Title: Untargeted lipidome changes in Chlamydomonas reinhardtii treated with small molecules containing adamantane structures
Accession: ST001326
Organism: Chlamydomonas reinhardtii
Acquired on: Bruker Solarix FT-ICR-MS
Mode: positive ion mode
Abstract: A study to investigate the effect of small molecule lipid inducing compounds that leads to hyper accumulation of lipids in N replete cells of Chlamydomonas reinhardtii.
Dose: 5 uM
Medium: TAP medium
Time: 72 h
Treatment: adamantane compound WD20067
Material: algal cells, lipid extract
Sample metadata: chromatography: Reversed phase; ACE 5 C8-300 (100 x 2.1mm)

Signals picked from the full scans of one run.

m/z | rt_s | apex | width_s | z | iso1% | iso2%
302.489 | 1370 | 3.5e6 | 29 | - | - | -
939.350 | 1371 | 6.7e6 | 23 | 1 | 79 | 40
1657.424 | 1371 | 3.3e6 | 27 | 1 | 105 | 80
836.595 | 1371 | 3.2e6 | 13 | 1 | 52 | -
469.727 | 1371 | 2.8e6 | 23 | 2 | 80 | -
836.555 | 1371 | 1.9e6 | 12 | - | - | -
809.568 | 1371 | 3.4e6 | 16 | - | - | -
1518.571 | 1371 | 3.2e6 | 11 | 1 | 93 | 47
1523.967 | 1371 | 3.0e6 | 9 | 1 | 77 | 48
256.174 | 1371 | 1.8e6 | 13 | 3 | 40 | -
384.268 | 1372 | 6.2e6 | 13 | 2 | 44 | -
1814.301 | 1373 | 6.6e6 | 23 | - | - | -
589.445 | 1373 | 2.9e6 | 12 | 1 | 39 | -
589.459 | 1373 | 2.4e6 | 11 | - | - | -
589.473 | 1373 | 2.4e6 | 13 | 1 | 46 | -
1512.975 | 1373 | 2.6e6 | 11 | 1 | 92 | -
910.407 | 1374 | 9.1e6 | 29 | - | - | -
1928.019 | 1374 | 4.3e6 | 15 | - | - | -
1659.758 | 1374 | 2.8e6 | 6 | - | - | -
762.487 | 1375 | 4.3e6 | 14 | - | - | -
302.823 | 1375 | 2.3e6 | 29 | 3 | 27 | -
573.478 | 1375 | 2.3e6 | 15 | 1 | 43 | -
1651.400 | 1375 | 2.2e6 | 13 | 1 | 111 | 76
939.481 | 1375 | 8.0e6 | 7 | - | - | -
762.511 | 1375 | 5.6e6 | 15 | - | - | -
762.466 | 1375 | 4.6e6 | 12 | - | - | -
762.398 | 1375 | 2.6e6 | 13 | 1 | 50 | -
794.496 | 1375 | 2.2e6 | 11 | - | - | -
1815.303 | 1376 | 6.5e6 | 23 | 1 | 66 | 36
1936.325 | 1376 | 5.9e6 | 41 | - | - | -
453.795 | 1376 | 3.6e6 | 29 | 2 | 64 | -
801.558 | 1376 | 2.5e6 | 22 | - | - | -
1818.822 | 1376 | 2.3e6 | 4 | - | - | -
573.463 | 1376 | 1.9e6 | 13 | - | - | -
792.556 | 1377 | 4.5e6 | 8 | 1 | 23 | -
1813.295 | 1377 | 4.4e6 | 23 | 2 | 205 | -
1944.749 | 1377 | 2.9e6 | 15 | - | - | -
454.737 | 1377 | 2.5e6 | 28 | - | - | -
1944.715 | 1377 | 2.9e6 | 13 | - | - | -
763.514 | 1377 | 2.7e6 | 15 | - | - | -
453.781 | 1378 | 3.1e6 | 5 | - | - | -
647.552 | 1378 | 1.9e6 | 9 | - | - | -
800.554 | 1379 | 5.6e6 | 18 | - | - | -
800.584 | 1379 | 5.5e6 | 19 | 1 | 49 | -
1923.881 | 1379 | 3.0e6 | 15 | - | - | -
800.460 | 1379 | 2.4e6 | 17 | 1 | 55 | -
993.578 | 1379 | 2.2e6 | 36 | 1 | 54 | -
1735.999 | 1381 | 3.2e6 | 8 | 1 | 105 | 82
1563.000 | 1381 | 2.1e6 | 23 | 1 | 105 | 62
1718.840 | 1381 | 3.6e6 | 9 | 1 | 119 | 92
1718.403 | 1381 | 3.1e6 | 9 | 1 | 127 | 98
907.654 | 1381 | 1.9e6 | 10 | - | - | -
1718.715 | 1382 | 3.6e6 | 10 | 1 | 126 | 104
1101.509 | 1382 | 2.8e6 | 42 | 1 | 86 | -
648.039 | 1382 | 2.3e6 | 4 | - | - | -
885.496 | 1382 | 2.3e6 | 6 | 1 | 62 | 41
1556.967 | 1383 | 1.8e6 | 12 | 1 | 102 | -
406.299 | 1383 | 1.9e6 | 11 | 2 | 40 | -
1721.852 | 1384 | 2.2e6 | 5 | - | - | -
815.537 | 1385 | 3.6e6 | 13 | 1 | 33 | -
1642.565 | 1385 | 2.2e6 | 6 | - | - | -
1624.012 | 1385 | 8.3e6 | 11 | 1 | 86 | 54
1940.506 | 1385 | 4.8e6 | 13 | - | - | -
1640.885 | 1385 | 4.7e6 | 7 | 1 | 111 | 64
815.518 | 1385 | 3.2e6 | 8 | - | - | -
931.495 | 1385 | 2.3e6 | 5 | - | - | -
1606.493 | 1385 | 1.9e6 | 10 | 1 | 103 | -
270.837 | 1386 | 2.7e6 | 12 | 3 | 37 | -
1606.813 | 1386 | 2.6e6 | 9 | 1 | 98 | -
648.507 | 1386 | 2.1e6 | 7 | - | - | -
905.551 | 1387 | 3.7e6 | 31 | 1 | 56 | -
1640.521 | 1387 | 3.3e6 | 9 | - | - | -
1728.806 | 1387 | 2.9e6 | 11 | 1 | 52 | -
1726.480 | 1387 | 2.7e6 | 11 | 1 | 101 | 65
406.267 | 1387 | 7.8e6 | 12 | 2 | 38 | -
1644.042 | 1387 | 4.5e6 | 9 | 1 | 33 | -
1627.017 | 1387 | 2.3e6 | 10 | - | - | -
1692.942 | 1387 | 2.0e6 | 9 | 1 | 58 | -
935.446 | 1388 | 2.4e6 | 14 | - | - | -
310.865 | 1388 | 2.2e6 | 11 | 3 | 37 | -
233.152 | 1388 | 2.1e6 | 11 | - | - | -
310.873 | 1389 | 4.1e6 | 12 | 3 | 36 | -
1707.074 | 1389 | 1.9e6 | 7 | - | - | -
1654.548 | 1389 | 1.8e6 | 9 | 2 | 130 | -
466.303 | 1389 | 9.2e6 | 13 | 2 | 42 | -
748.507 | 1389 | 7.3e6 | 17 | 1 | 53 | -
794.559 | 1389 | 6.3e6 | 12 | 1 | 49 | -
1726.934 | 1389 | 4.4e6 | 14 | 1 | 106 | 52
1726.802 | 1389 | 4.1e6 | 11 | 1 | 96 | -
931.530 | 1389 | 4.0e6 | 17 | - | - | -
310.858 | 1389 | 3.4e6 | 13 | 3 | 49 | -
1706.572 | 1389 | 2.5e6 | 7 | 1 | 54 | -
1635.008 | 1389 | 2.2e6 | 9 | - | - | -
935.574 | 1390 | 3.2e6 | 7 | - | - | -
1652.029 | 1390 | 2.3e6 | 10 | 1 | 61 | 65
1932.175 | 1391 | 5.3e6 | 30 | - | - | -
1667.050 | 1391 | 5.3e6 | 9 | 1 | 114 | 62
1650.024 | 1391 | 4.0e6 | 9 | - | - | -
795.518 | 1391 | 2.3e6 | 5 | - | - | -
903.447 | 1391 | 5.3e6 | 17 | 1 | 61 | -
1633.003 | 1391 | 3.6e6 | 8 | 1 | 81 | -
766.564 | 1391 | 3.4e6 | 21 | - | - | -
406.256 | 1391 | 2.7e6 | 7 | - | - | -
466.335 | 1391 | 2.6e6 | 13 | - | - | -
1667.921 | 1391 | 2.4e6 | 8 | - | - | -
1706.074 | 1391 | 2.3e6 | 8 | - | - | -
1752.833 | 1391 | 2.2e6 | 5 | - | - | -
903.492 | 1392 | 6.1e6 | 5 | - | - | -
748.447 | 1392 | 4.4e6 | 17 | 1 | 46 | -
794.436 | 1393 | 2.9e6 | 11 | - | - | -
774.568 | 1393 | 2.8e6 | 18 | - | - | -
764.475 | 1393 | 2.2e6 | 15 | 1 | 47 | -
419.280 | 1393 | 2.1e6 | 11 | 2 | 57 | -
748.529 | 1393 | 7.2e6 | 11 | - | - | -
419.248 | 1393 | 6.1e6 | 11 | 2 | 49 | -
479.274 | 1393 | 4.5e6 | 11 | 2 | 57 | -
794.531 | 1393 | 4.4e6 | 14 | 1 | 51 | -
1753.073 | 1393 | 4.3e6 | 10 | 1 | 96 | 60
1651.025 | 1393 | 4.1e6 | 9 | - | - | -
939.479 | 1393 | 3.4e6 | 5 | - | - | -
1923.882 | 1393 | 3.0e6 | 30 | - | - | -
766.524 | 1393 | 2.5e6 | 11 | - | - | -
767.567 | 1393 | 2.2e6 | 18 | - | - | -
479.294 | 1393 | 2.1e6 | 9 | 2 | 54 | -
1666.910 | 1393 | 2.1e6 | 8 | - | - | -
451.738 | 1393 | 2.0e6 | 22 | 2 | 63 | -
958.374 | 1393 | 2.0e6 | 12 | 1 | 62 | -
732.561 | 1394 | 7.2e6 | 13 | 1 | 51 | -
960.580 | 1394 | 3.7e6 | 14 | - | - | -
920.493 | 1394 | 2.5e6 | 6 | - | - | -
419.269 | 1394 | 2.2e6 | 8 | 2 | 49 | -
949.535 | 1395 | 2.5e6 | 23 | - | - | -
903.380 | 1395 | 5.2e6 | 22 | 1 | 64 | -
904.506 | 1395 | 4.4e6 | 21 | - | - | -
732.509 | 1395 | 3.3e6 | 6 | 1 | 56 | -
1752.940 | 1395 | 2.0e6 | 4 | - | - | -
750.518 | 1396 | 9.2e6 | 18 | 1 | 51 | 13
995.577 | 1396 | 2.0e6 | 30 | 1 | 72 | -
774.512 | 1396 | 1.9e6 | 15 | 1 | 64 | -
774.542 | 1396 | 1.9e6 | 13 | - | - | -
919.531 | 1397 | 5.8e6 | 14 | 1 | 64 | 25
750.462 | 1397 | 5.8e6 | 16 | - | - | -
749.532 | 1397 | 3.8e6 | 15 | - | - | -
840.506 | 1397 | 3.2e6 | 14 | - | - | -
919.368 | 1397 | 2.9e6 | 13 | 1 | 57 | -
865.501 | 1397 | 2.8e6 | 15 | 1 | 66 | 29
919.436 | 1397 | 2.6e6 | 11 | 1 | 63 | -
903.503 | 1397 | 7.5e6 | 8 | - | - | -
732.530 | 1397 | 5.1e6 | 9 | 1 | 46 | -
702.514 | 1397 | 3.2e6 | 16 | - | - | -
732.457 | 1397 | 2.8e6 | 15 | 1 | 50 | -
752.548 | 1397 | 2.2e6 | 12 | - | - | -
702.469 | 1397 | 2.1e6 | 14 | 1 | 54 | -
865.466 | 1397 | 2.1e6 | 6 | 1 | 86 | -
766.453 | 1397 | 1.9e6 | 31 | - | - | -
776.469 | 1399 | 6.7e6 | 17 | 1 | 48 | -
751.465 | 1399 | 2.7e6 | 15 | 1 | 33 | -
375.264 | 1399 | 2.5e6 | 15 | 2 | 42 | -
920.472 | 1399 | 2.5e6 | 8 | - | - | -
1936.348 | 1399 | 5.8e6 | 23 | - | - | -
751.546 | 1399 | 5.4e6 | 13 | - | - | -
934.550 | 1400 | 4.1e6 | 5 | - | - | -
388.270 | 1400 | 2.9e6 | 16 | 2 | 46 | -
917.519 | 1400 | 2.7e6 | 5 | 1 | 64 | -
920.504 | 1400 | 2.0e6 | 5 | 1 | 43 | -
907.428 | 1401 | 6.8e6 | 5 | - | - | -
777.533 | 1401 | 5.2e6 | 13 | - | - | -
891.466 | 1401 | 4.9e6 | 11 | - | - | -
766.538 | 1401 | 2.3e6 | 19 | - | - | -
792.557 | 1401 | 1.9e6 | 11 | - | - | -
732.541 | 1401 | 4.1e6 | 7 | 1 | 56 | 20
964.384 | 1401 | 2.1e6 | 16 | - | - | -
767.541 | 1401 | 1.9e6 | 12 | - | - | -
904.474 | 1402 | 3.0e6 | 8 | 1 | 85 | -
891.349 | 1403 | 3.0e6 | 13 | - | - | -
906.521 | 1403 | 1.9e6 | 9 | - | - | -
892.472 | 1403 | 4.4e6 | 15 | - | - | -
891.435 | 1403 | 3.8e6 | 5 | 1 | 70 | -
748.536 | 1403 | 3.5e6 | 9 | 1 | 53 | -
963.504 | 1403 | 3.4e6 | 9 | - | - | -
891.501 | 1404 | 5.7e6 | 15 | - | - | -
646.973 | 1404 | 2.2e6 | 6 | - | - | -
918.492 | 1404 | 2.0e6 | 7 | - | - | -
906.490 | 1405 | 1.8e6 | 9 | - | - | -
886.495 | 1405 | 4.0e6 | 9 | - | - | -
754.381 | 1405 | 3.3e6 | 5 | 1 | 43 | -
964.509 | 1405 | 2.1e6 | 13 | - | - | -
729.512 | 1406 | 7.0e6 | 8 | - | - | -
377.263 | 1406 | 4.9e6 | 18 | 2 | 46 | -
738.469 | 1406 | 2.6e6 | 5 | - | - | -
958.516 | 1407 | 5.9e6 | 7 | 1 | 59 | -
364.245 | 1407 | 3.1e6 | 16 | 2 | 49 | -
786.561 | 1407 | 2.4e6 | 7 | - | - | -
1644.989 | 1407 | 2.2e6 | 10 | - | - | -
728.427 | 1407 | 7.6e6 | 18 | 1 | 49 | 13
934.577 | 1407 | 2.4e6 | 3 | - | - | -
869.533 | 1407 | 2.4e6 | 10 | - | - | -
647.978 | 1407 | 2.3e6 | 4 | - | - | -
756.487 | 1408 | 3.7e6 | 15 | - | - | -
963.455 | 1408 | 3.2e6 | 34 | - | - | -
948.563 | 1408 | 3.0e6 | 16 | 1 | 57 | -
738.442 | 1408 | 2.9e6 | 5 | - | - | -
907.408 | 1408 | 2.8e6 | 7 | 1 | 78 | -
904.453 | 1408 | 2.3e6 | 13 | 1 | 85 | -
251.508 | 1408 | 1.9e6 | 15 | 3 | 49 | -
963.554 | 1409 | 6.0e6 | 15 | 1 | 59 | -
1608.901 | 1409 | 2.4e6 | 6 | - | - | -
963.375 | 1409 | 2.1e6 | 32 | - | - | -
885.494 | 1409 | 7.9e6 | 13 | - | - | -
812.595 | 1409 | 5.6e6 | 14 | 1 | 54 | 15
812.568 | 1409 | 3.7e6 | 11 | - | - | -
1522.598 | 1409 | 1.9e6 | 11 | 1 | 95 | -
1523.051 | 1410 | 9.0e6 | 9 | 1 | 101 | 54
856.479 | 1410 | 4.2e6 | 13 | - | - | -
958.575 | 1410 | 2.9e6 | 5 | - | - | -
738.454 | 1410 | 2.9e6 | 9 | - | - | -
573.463 | 1410 | 2.3e6 | 10 | - | - | -
776.517 | 1410 | 2.0e6 | 4 | - | - | -
1574.963 | 1411 | 5.6e6 | 11 | 1 | 90 | 53
903.452 | 1411 | 3.3e6 | 12 | - | - | -
812.524 | 1411 | 2.8e6 | 8 | 1 | 59 | -
1606.535 | 1411 | 2.7e6 | 10 | 1 | 91 | 55
427.249 | 1411 | 9.2e6 | 11 | 2 | 47 | -
837.452 | 1411 | 7.1e6 | 9 | 1 | 50 | -
1690.471 | 1411 | 4.8e6 | 10 | 1 | 101 | 55
772.450 | 1411 | 3.1e6 | 12 | - | - | -
1694.042 | 1411 | 3.0e6 | 12 | - | - | -
418.737 | 1411 | 2.4e6 | 11 | 2 | 46 | -
377.779 | 1411 | 1.9e6 | 9 | - | - | -
577.480 | 1412 | 9.2e6 | 11 | 1 | 44 | -
1646.764 | 1412 | 8.4e6 | 3 | - | - | -
377.270 | 1412 | 6.6e6 | 15 | 2 | 48 | -
1936.362 | 1412 | 5.8e6 | 7 | - | - | -
837.391 | 1412 | 5.2e6 | 13 | 1 | 46 | -
577.444 | 1412 | 4.8e6 | 13 | 1 | 42 | -
385.270 | 1412 | 4.8e6 | 9 | 2 | 47 | -
854.357 | 1412 | 4.5e6 | 12 | 1 | 50 | -
1087.458 | 1412 | 3.4e6 | 5 | 1 | 76 | -
1674.009 | 1412 | 3.3e6 | 15 | - | - | -
573.478 | 1412 | 2.7e6 | 10 | 1 | 48 | -
857.563 | 1412 | 2.0e6 | 13 | - | - | -
837.497 | 1413 | 7.9e6 | 11 | 1 | 53 | -
385.279 | 1413 | 4.7e6 | 12 | 2 | 46 | -
427.265 | 1413 | 4.7e6 | 10 | 2 | 45 | -
427.282 | 1413 | 3.1e6 | 13 | - | - | -
1944.751 | 1413 | 2.9e6 | 30 | - | - | -
757.556 | 1413 | 2.4e6 | 15 | - | - | -
964.460 | 1413 | 2.0e6 | 27 | - | - | -
811.585 | 1413 | 1.9e6 | 13 | - | - | -
1693.041 | 1413 | 8.6e6 | 11 | - | - | -
1517.019 | 1413 | 5.4e6 | 9 | - | - | -
575.465 | 1413 | 4.5e6 | 10 | - | - | -
1645.473 | 1413 | 2.8e6 | 14 | - | - | -
796.503 | 1413 | 2.1e6 | 14 | - | - | -
1621.996 | 1414 | 8.7e6 | 15 | 1 | 74 | -
748.557 | 1414 | 3.9e6 | 21 | - | - | -
1600.504 | 1414 | 2.7e6 | 10 | 1 | 90 | 47
435.746 | 1415 | 8.6e6 | 11 | 2 | 56 | -
738.490 | 1415 | 8.0e6 | 13 | 1 | 45 | -
435.781 | 1415 | 3.4e6 | 11 | 2 | 54 | -
377.305 | 1415 | 3.4e6 | 15 | 2 | 47 | -
377.278 | 1415 | 3.3e6 | 9 | - | - | -
1732.419 | 1415 | 2.4e6 | 13 | - | - | -
385.314 | 1415 | 2.0e6 | 9 | - | - | -
796.572 | 1415 | 5.5e6 | 24 | 1 | 55 | -
435.763 | 1415 | 4.9e6 | 11 | 2 | 53 | -
1729.409 | 1415 | 4.8e6 | 13 | 1 | 117 | 86
1518.022 | 1415 | 4.7e6 | 10 | 1 | 51 | 27
1675.011 | 1415 | 2.9e6 | 12 | - | - | -
427.319 | 1415 | 2.1e6 | 13 | - | - | -
864.882 | 1415 | 1.9e6 | 11 | 2 | 124 | -
575.479 | 1416 | 7.4e6 | 11 | 1 | 50 | -
1620.992 | 1416 | 7.0e6 | 16 | - | - | -
764.413 | 1416 | 6.4e6 | 11 | 1 | 46 | -
871.345 | 1416 | 4.7e6 | 11 | 1 | 65 | -
747.501 | 1416 | 3.4e6 | 9 | 1 | 60 | -
1583.972 | 1416 | 3.3e6 | 9 | 1 | 87 | 49
1732.135 | 1416 | 2.1e6 | 11 | 1 | 81 | -
824.164 | 1416 | 1.9e6 | 15 | 2 | 70 | -
823.662 | 1416 | 1.9e6 | 14 | 3 | 81 | -
1646.481 | 1417 | 7.2e6 | 18 | - | - | -
1732.871 | 1417 | 6.8e6 | 3 | 1 | 38 | -
1510.983 | 1417 | 5.7e6 | 9 | 1 | 86 | 50
1648.486 | 1417 | 5.0e6 | 19 | 1 | 52 | 23
1630.957 | 1417 | 4.7e6 | 12 | 1 | 126 | 77
1649.746 | 1417 | 3.0e6 | 5 | - | - | -
575.429 | 1417 | 3.0e6 | 12 | 1 | 43 | -
382.241 | 1417 | 2.3e6 | 12 | 2 | 45 | -
1705.059 | 1417 | 2.3e6 | 19 | - | - | -
1707.068 | 1417 | 2.2e6 | 19 | 1 | 62 | -
576.469 | 1417 | 2.1e6 | 9 | - | - | -
978.605 | 1417 | 2.4e6 | 45 | - | - | -
435.819 | 1417 | 2.0e6 | 11 | 2 | 58 | -
1639.445 | 1418 | 6.2e6 | 10 | 1 | 108 | -
1732.716 | 1418 | 2.7e6 | 7 | 1 | 51 | -
820.005 | 1418 | 2.4e6 | 9 | 2 | 112 | -
823.526 | 1418 | 2.3e6 | 13 | 2 | 102 | -
1780.877 | 1418 | 1.9e6 | 3 | - | - | -
1647.484 | 1419 | 7.3e6 | 19 | - | - | -
764.461 | 1419 | 6.2e6 | 11 | 1 | 47 | -
908.608 | 1419 | 3.9e6 | 10 | 1 | 48 | -
1706.064 | 1419 | 2.9e6 | 19 | - | - | -
1088.402 | 1419 | 2.8e6 | 33 | 1 | 57 | -
1087.441 | 1419 | 2.6e6 | 5 | - | - | -
776.562 | 1419 | 2.6e6 | 12 | - | - | -
1729.724 | 1419 | 6.8e6 | 3 | - | - | -
1785.602 | 1419 | 4.7e6 | 7 | 1 | 133 | -
446.713 | 1419 | 1.9e6 | 21 | 2 | 73 | -
978.566 | 1419 | 1.9e6 | 15 | - | - | -
1681.067 | 1421 | 4.8e6 | 9 | 1 | 91 | -
1771.097 | 1421 | 3.1e6 | 7 | 1 | 102 | 65
893.616 | 1422 | 5.5e6 | 5 | - | - | -
1809.647 | 1422 | 2.3e6 | 15 | - | - | -
1809.909 | 1423 | 9.0e6 | 13 | - | - | -
467.317 | 1423 | 6.9e6 | 5 | 2 | 53 | -
871.516 | 1423 | 6.4e6 | 4 | - | - | -
1936.379 | 1423 | 5.7e6 | 19 | - | - | -
1087.399 | 1423 | 3.4e6 | 17 | - | - | -
311.546 | 1423 | 3.0e6 | 12 | 3 | 47 | -
937.458 | 1423 | 2.1e6 | 13 | - | - | -
939.579 | 1423 | 2.0e6 | 13 | 1 | 56 | -
1811.916 | 1424 | 8.7e6 | 14 | 1 | 60 | 30
1940.573 | 1424 | 4.5e6 | 19 | - | - | -
1812.077 | 1425 | 7.5e6 | 13 | 1 | 56 | 26
1851.028 | 1425 | 4.7e6 | 11 | 1 | 88 | 52
1811.772 | 1425 | 4.5e6 | 12 | 1 | 57 | -
467.812 | 1425 | 3.7e6 | 9 | - | - | -
467.361 | 1425 | 2.9e6 | 13 | 2 | 55 | -
1851.894 | 1425 | 2.5e6 | 11 | 1 | 57 | -
1810.073 | 1425 | 8.6e6 | 11 | - | - | -
446.767 | 1425 | 8.3e6 | 21 | 2 | 64 | -
446.805 | 1425 | 7.0e6 | 38 | 2 | 68 | -
1809.768 | 1425 | 5.1e6 | 13 | - | - | -
1554.841 | 1425 | 3.5e6 | 4 | - | - | -
297.880 | 1425 | 3.3e6 | 15 | 3 | 62 | -
311.530 | 1425 | 3.0e6 | 14 | 3 | 60 | -
233.656 | 1425 | 2.0e6 | 11 | - | - | -
311.538 | 1425 | 2.0e6 | 12 | - | - | -
1928.028 | 1426 | 4.4e6 | 44 | - | - | -
1809.417 | 1426 | 3.4e6 | 13 | 1 | 118 | 91
1851.173 | 1426 | 3.0e6 | 10 | 1 | 101 | 65
937.597 | 1427 | 3.8e6 | 11 | - | - | -
1850.889 | 1427 | 2.3e6 | 9 | - | - | -
1872.944 | 1427 | 2.0e6 | 25 | - | - | -
1810.772 | 1427 | 6.2e6 | 11 | - | - | -
1810.650 | 1427 | 2.8e6 | 15 | 1 | 79 | -
1172.616 | 1427 | 2.1e6 | 46 | - | - | -
467.346 | 1427 | 1.9e6 | 13 | - | - | -
750.572 | 1429 | 5.6e6 | 31 | 1 | 50 | -
960.602 | 1429 | 2.5e6 | 11 | - | - | -
1657.069 | 1429 | 2.2e6 | 9 | 1 | 75 | 51
1672.007 | 1429 | 2.9e6 | 23 | 1 | 104 | -
1173.619 | 1429 | 1.9e6 | 46 | 1 | 62 | -
1683.075 | 1430 | 5.5e6 | 13 | 1 | 98 | 57
740.527 | 1430 | 3.0e6 | 11 | 1 | 52 | -
978.498 | 1430 | 2.4e6 | 34 | 1 | 80 | 44
840.565 | 1430 | 1.8e6 | 7 | 1 | 74 | -
917.555 | 1431 | 9.0e6 | 30 | - | - | -
960.532 | 1431 | 2.9e6 | 11 | 1 | 60 | -
960.637 | 1431 | 2.7e6 | 12 | 1 | 69 | -
821.012 | 1431 | 2.4e6 | 13 | 2 | 114 | -
750.510 | 1431 | 2.3e6 | 29 | - | - | -
578.494 | 1431 | 2.1e6 | 11 | - | - | -
1765.003 | 1431 | 6.9e6 | 11 | 1 | 70 | 42
1641.733 | 1431 | 6.6e6 | 11 | 1 | 115 | -
766.473 | 1431 | 4.8e6 | 7 | 1 | 58 | -
1777.689 | 1431 | 4.2e6 | 12 | - | - | -
1871.942 | 1431 | 2.8e6 | 17 | - | - | -
766.520 | 1432 | 9.1e6 | 9 | 1 | 49 | 16
917.462 | 1432 | 6.6e6 | 14 | 1 | 67 | -
1515.013 | 1432 | 3.7e6 | 7 | 1 | 86 | 40
1514.919 | 1432 | 3.3e6 | 6 | 1 | 94 | 54
442.751 | 1432 | 2.8e6 | 13 | 2 | 56 | -
1777.374 | 1432 | 2.7e6 | 14 | 1 | 140 | 107
796.529 | 1432 | 2.7e6 | 11 | - | - | -
1769.990 | 1432 | 2.7e6 | 8 | 1 | 101 | 71
885.319 | 1432 | 2.5e6 | 14 | 1 | 58 | -
749.515 | 1432 | 2.2e6 | 12 | - | - | -
1641.461 | 1433 | 8.0e6 | 13 | 1 | 108 | 72
917.523 | 1433 | 7.0e6 | 14 | 1 | 47 | 23
918.558 | 1433 | 5.4e6 | 32 | 1 | 37 | -
442.735 | 1433 | 4.8e6 | 14 | 2 | 55 | -
917.390 | 1433 | 4.7e6 | 27 | 1 | 61 | 22
1087.416 | 1433 | 3.0e6 | 17 | - | - | -
458.745 | 1433 | 2.1e6 | 29 | 2 | 67 | -
383.248 | 1433 | 1.9e6 | 10 | 2 | 38 | -
1642.238 | 1433 | 1.9e6 | 9 | - | - | -
1778.687 | 1433 | 5.4e6 | 8 | 1 | 82 | 46
1764.001 | 1433 | 5.0e6 | 13 | - | - | -
1928.070 | 1433 | 4.2e6 | 16 | - | - | -
887.500 | 1433 | 2.8e6 | 11 | 1 | 37 | 33
1088.307 | 1433 | 2.5e6 | 45 | - | - | -
1088.536 | 1434 | 8.1e6 | 46 | 1 | 54 | -
766.496 | 1434 | 6.0e6 | 3 | 1 | 47 | -
766.428 | 1434 | 4.5e6 | 11 | 1 | 53 | -
752.587 | 1434 | 4.3e6 | 12 | 1 | 48 | -
752.562 | 1434 | 2.5e6 | 17 | 1 | 44 | -
734.575 | 1434 | 2.4e6 | 13 | - | - | -
1145.584 | 1435 | 2.1e6 | 47 | 1 | 88 | -
1087.305 | 1435 | 3.1e6 | 45 | - | - | -
